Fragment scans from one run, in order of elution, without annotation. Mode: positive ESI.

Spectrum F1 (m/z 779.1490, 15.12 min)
318.1234, 6
462.3287, 7
622.5757, 6
651.7371, 7
733.7230, 11
738.5646, 6
766.1486, 11
779.1555, 100

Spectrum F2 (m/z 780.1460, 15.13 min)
241.9239, 76
246.0916, 100
342.9413, 61
526.4150, 55
639.6896, 76

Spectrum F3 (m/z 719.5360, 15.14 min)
251.0321, 25
259.2384, 22
301.0572, 27
303.1095, 23
369.2793, 25
382.2021, 52
395.2603, 33
415.9638, 22
433.3874, 32
463.2886, 25
573.4732, 27
638.9421, 25
640.3452, 100
674.5424, 25
688.1336, 49
701.5206, 22
712.4713, 23

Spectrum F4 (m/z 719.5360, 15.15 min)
291.2252, 100
491.3553, 82
609.4034, 82
674.4919, 82
692.4405, 95

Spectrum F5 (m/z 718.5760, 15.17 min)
369.1614, 85
658.1218, 100
674.5112, 85
678.9210, 74

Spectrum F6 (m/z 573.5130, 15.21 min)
231.0847, 12
287.1581, 12
319.1380, 17
353.0482, 12
362.4231, 13
421.1292, 12
487.4474, 17
533.4539, 100

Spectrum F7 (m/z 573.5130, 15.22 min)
88.0761, 61
191.0646, 43
203.1115, 52
235.1771, 48
319.1556, 33
336.1915, 41
428.1937, 43
471.2238, 33
517.2944, 57
533.4456, 100
563.4355, 39

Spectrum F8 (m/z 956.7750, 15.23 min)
264.1756, 5
273.1892, 8
377.3047, 8
483.3488, 5
555.3798, 7
630.0512, 5
669.5291, 5
724.5450, 10
956.7609, 100

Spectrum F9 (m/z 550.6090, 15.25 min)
216.0623, 71
262.9278, 64
308.2964, 86
423.0334, 82
466.1935, 100
509.3188, 96

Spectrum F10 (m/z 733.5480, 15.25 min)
382.1777, 6
520.9932, 5
535.2302, 6
698.6998, 6
715.6004, 7
728.5004, 7
733.5558, 100

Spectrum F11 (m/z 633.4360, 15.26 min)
111.1167, 44
203.1777, 44
311.1306, 100
607.3679, 59
633.4308, 97

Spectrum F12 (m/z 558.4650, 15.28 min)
175.1458, 80
251.2367, 100
501.3438, 72
513.3461, 100

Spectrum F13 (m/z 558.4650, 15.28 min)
136.1307, 20
239.1366, 32
325.2245, 22
391.1214, 22
402.9412, 21
550.7125, 21
558.4607, 100

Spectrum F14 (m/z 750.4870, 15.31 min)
273.2227, 83
331.0706, 86
416.9297, 100
504.0925, 76
567.4532, 69
620.4910, 62
673.4357, 69

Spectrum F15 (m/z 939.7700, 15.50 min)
253.2917, 4
277.1772, 5
279.1021, 7
370.3868, 8
468.3162, 4
487.3245, 6
502.9359, 6
541.1654, 6
564.9127, 5
641.5082, 6
657.4919, 5
657.5198, 4
723.9750, 4
726.1785, 5
727.8552, 5
815.5668, 5
857.5215, 6
939.7658, 100

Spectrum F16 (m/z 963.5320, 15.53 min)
301.0717, 24
301.0890, 22
301.1581, 3
302.0868, 11
423.0684, 4
490.4021, 4
664.4570, 6
685.4413, 100
686.4241, 11
686.4538, 14
742.5222, 5
850.0955, 3
869.9258, 4
878.9019, 3
925.2563, 3
963.5421, 4

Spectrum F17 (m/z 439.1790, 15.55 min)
89.0627, 6
107.9624, 10
215.0406, 6
240.1395, 6
257.2297, 6
289.1349, 6
327.0689, 42
327.0851, 100
328.0723, 5
328.0840, 7
329.0807, 6
345.1082, 7
357.1253, 10
357.1402, 5
383.1257, 5
383.1408, 19
383.1609, 16
384.1356, 11
385.7314, 7

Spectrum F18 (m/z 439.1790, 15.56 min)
123.0168, 5
131.0352, 4
152.0630, 4
197.0322, 5
203.0640, 5
240.1408, 7
248.0947, 3
327.0776, 100
327.7672, 4
328.0788, 23
328.0913, 9
333.9932, 5
355.2983, 4
357.1299, 4
357.1508, 4
375.2380, 4
383.1398, 34
383.1631, 11
398.9941, 11

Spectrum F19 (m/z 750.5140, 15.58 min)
72.0778, 4
299.0679, 7
437.1884, 6
485.0568, 4
551.3228, 4
552.3066, 4
557.1672, 4
607.3959, 38
608.3945, 19
625.9155, 4
657.4791, 5
663.4624, 100
664.4540, 16
664.4775, 7
666.1015, 4
668.4677, 7
669.4610, 28
710.5015, 7
750.5098, 27

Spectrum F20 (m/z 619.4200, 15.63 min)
239.1428, 12
257.0307, 15
284.1612, 12
345.9550, 15
392.0805, 24
619.4205, 100

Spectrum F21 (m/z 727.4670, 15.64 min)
685.4357, 13
686.4388, 100
687.4434, 15

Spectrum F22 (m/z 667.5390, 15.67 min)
71.8967, 7
273.0649, 5
368.9539, 5
399.2578, 5
537.3298, 6
554.9382, 4
565.3272, 5
570.9996, 5
667.5438, 100

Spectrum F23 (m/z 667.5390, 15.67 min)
234.1647, 6
310.9938, 6
397.1388, 6
536.4220, 9
583.4604, 10
645.1578, 7
667.5450, 100

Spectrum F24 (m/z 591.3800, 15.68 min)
158.0263, 7
270.8841, 6
314.0566, 8
439.2032, 11
459.2401, 6
531.3456, 6
591.3723, 100

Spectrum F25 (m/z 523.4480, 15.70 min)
189.0480, 40
197.0077, 38
203.0619, 43
219.0437, 47
273.0842, 45
310.0034, 53
372.1197, 40
379.0476, 100
460.1730, 49

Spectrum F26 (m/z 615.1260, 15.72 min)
89.0624, 27
147.0750, 31
149.0642, 27
222.0922, 23
282.0532, 27
283.0334, 23
283.1621, 33
284.0434, 31
286.0582, 42
301.0080, 24
301.0838, 34
329.9719, 28
356.0771, 31
358.0739, 69
359.0643, 100
359.0771, 73
360.0644, 28
372.0998, 24
403.9783, 23
404.0015, 38
404.9643, 33
405.1360, 23
415.2475, 28
420.0224, 28
440.0581, 42
484.2940, 23
532.9547, 61
547.0907, 23

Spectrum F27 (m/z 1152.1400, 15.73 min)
487.9446, 4
587.5457, 100
587.5741, 29
587.6008, 6
588.5055, 4
588.5527, 25
588.5773, 6
589.5585, 9
922.7949, 7
992.5760, 8
1001.6943, 3
1111.9569, 4

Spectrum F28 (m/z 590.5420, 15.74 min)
217.0757, 28
235.0533, 30
293.8873, 28
422.1347, 39
422.1893, 28
509.7962, 100
563.2495, 27

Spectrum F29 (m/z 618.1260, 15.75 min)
200.2073, 36
235.0516, 45
253.9684, 34
287.1403, 47
335.2473, 40
450.2798, 34
482.9996, 40
485.2836, 40
526.3666, 36
535.9831, 100

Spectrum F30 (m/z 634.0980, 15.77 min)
284.2439, 88
359.0256, 88
505.2575, 83
505.7798, 100
529.2529, 88
623.5237, 88

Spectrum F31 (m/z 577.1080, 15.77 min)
73.0456, 6
147.0596, 5
147.0669, 19
186.2064, 7
221.0856, 100
221.1004, 22
222.0749, 5
222.0832, 22
222.0956, 7
266.9864, 5
267.0096, 54
281.0516, 38
282.0552, 18
322.9733, 11
326.9644, 14
355.0659, 44
355.0870, 20
356.0619, 11
393.0369, 6
400.9813, 6
401.9896, 7
415.0271, 6
495.9751, 7
517.4285, 5
537.2548, 5

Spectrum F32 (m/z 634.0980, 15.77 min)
239.1366, 11
461.3206, 11
501.5059, 23
634.0972, 100

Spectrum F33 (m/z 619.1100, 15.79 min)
126.9693, 60
207.0574, 60
283.2531, 73
356.0765, 60
361.0683, 93
382.9796, 100
548.3348, 73
561.3945, 77

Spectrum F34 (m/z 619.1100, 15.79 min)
173.0220, 41
177.1096, 39
210.1479, 54
233.0500, 36
239.1481, 38
239.1572, 57
250.1614, 100
251.1441, 48
358.0674, 38
538.9318, 34
573.3541, 34
608.4678, 41

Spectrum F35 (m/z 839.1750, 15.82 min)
321.9790, 3
351.2131, 3
418.9209, 3
467.1366, 3
470.0050, 3
670.7776, 6
708.9142, 6
792.2626, 5
801.6468, 5
839.1767, 100

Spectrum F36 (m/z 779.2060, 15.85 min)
116.0895, 10
116.1151, 9
149.9815, 8
240.8760, 11
280.9662, 9
284.3107, 8
394.4146, 9
418.3459, 7
441.0110, 7
779.2065, 100

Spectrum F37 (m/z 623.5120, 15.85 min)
122.9230, 4
235.2043, 4
325.0690, 4
325.9463, 4
348.1435, 5
408.0893, 6
413.0975, 6
442.9560, 6
564.9621, 8
623.5185, 100

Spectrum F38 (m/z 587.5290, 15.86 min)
187.1010, 44
192.1444, 40
218.0511, 40
261.9995, 40
282.9004, 44
396.0116, 53
434.9511, 53
455.2860, 100
475.3267, 49
506.2700, 69
541.5386, 47
559.4573, 44

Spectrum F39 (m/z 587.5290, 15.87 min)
328.9645, 95
385.0549, 100
576.4650, 82

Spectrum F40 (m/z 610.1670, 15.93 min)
184.8904, 4
207.0400, 4
221.0769, 7
221.0870, 26
222.0837, 5
266.9989, 7
267.0092, 5
281.0522, 19
282.0586, 5
355.0710, 100
356.0682, 30
371.1036, 3
371.1147, 3
400.9861, 5
415.0417, 7
416.0358, 4

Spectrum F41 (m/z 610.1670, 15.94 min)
147.0645, 3
221.0853, 21
222.0852, 7
281.0523, 10
355.0694, 100
356.0725, 29
400.9846, 5

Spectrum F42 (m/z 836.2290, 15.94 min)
221.0970, 14
223.0750, 19
281.0497, 27
284.0542, 22
297.0840, 17
341.0322, 29
355.0638, 14
355.0919, 16
356.0721, 50
357.0672, 28
358.0373, 13
358.0618, 14
358.0930, 17
359.0688, 42
427.4252, 19
447.3036, 14
457.3939, 24
506.0991, 14
507.1121, 15
579.1265, 14
666.3333, 28
688.9100, 14
754.9833, 13
836.2366, 100

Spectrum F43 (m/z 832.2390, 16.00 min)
207.0360, 3
221.0851, 21
221.0941, 6
281.0517, 25
281.0677, 6
295.1136, 6
342.0116, 3
355.0687, 100
355.0866, 15
356.0712, 23
415.0368, 9
429.0853, 9
429.0972, 17
430.0895, 5
445.1234, 4
503.1197, 14
504.0981, 6
504.1220, 4
577.1334, 9
832.2381, 29

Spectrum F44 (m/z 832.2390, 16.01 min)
221.0828, 7
221.0934, 5
281.0519, 23
355.0714, 100
356.0660, 5
356.0842, 6
369.1240, 3
429.0925, 7
430.0978, 4
503.1259, 3
504.1054, 3
504.1245, 5

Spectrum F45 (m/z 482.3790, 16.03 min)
133.0870, 35
177.1203, 7
222.1235, 7
239.1491, 6
245.1204, 6
285.1147, 9
289.0258, 7
309.2776, 5
315.1493, 5
376.2589, 5
413.8833, 5
436.9980, 5
441.2980, 100
442.2957, 20
442.3119, 21
443.3059, 6

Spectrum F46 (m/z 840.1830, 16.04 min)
108.0809, 77
309.2046, 60
380.7521, 100
394.9875, 67
492.1746, 60
569.9078, 60
662.9716, 87
741.5068, 60

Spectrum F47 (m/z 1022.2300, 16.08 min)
647.5564, 5
688.0159, 7
754.0148, 6
785.5265, 7
839.2525, 6
1022.2221, 100

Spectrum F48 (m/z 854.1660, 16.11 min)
117.0997, 24
225.0647, 12
445.0752, 21
485.6579, 16
550.4996, 11
552.5380, 17
647.1382, 16
746.4910, 17
840.9727, 14
846.1443, 13
854.1728, 100

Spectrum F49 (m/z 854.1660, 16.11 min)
275.0625, 5
514.2090, 8
575.3783, 7
651.5637, 5
680.0649, 7
722.2992, 6
737.4061, 5
769.5488, 11
773.6530, 5
814.9214, 5
826.9384, 5
854.1774, 100

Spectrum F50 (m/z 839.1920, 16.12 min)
131.9836, 2
175.0343, 2
207.0493, 2
289.0678, 2
323.9247, 2
324.2291, 4
356.0657, 2
423.1378, 3
466.1754, 2
522.2311, 2
597.1415, 2
812.6163, 5
819.0488, 2
824.6353, 2
829.2125, 2
839.1914, 100

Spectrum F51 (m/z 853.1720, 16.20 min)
221.0429, 4
481.8769, 3
825.5453, 3
836.7018, 4
853.1622, 100

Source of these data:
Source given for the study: cover crops
Preparation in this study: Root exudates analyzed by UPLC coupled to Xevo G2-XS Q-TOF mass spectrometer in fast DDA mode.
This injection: material: root exudate
Dataset: CoverCrop RootExudates LCMS/MS DDA
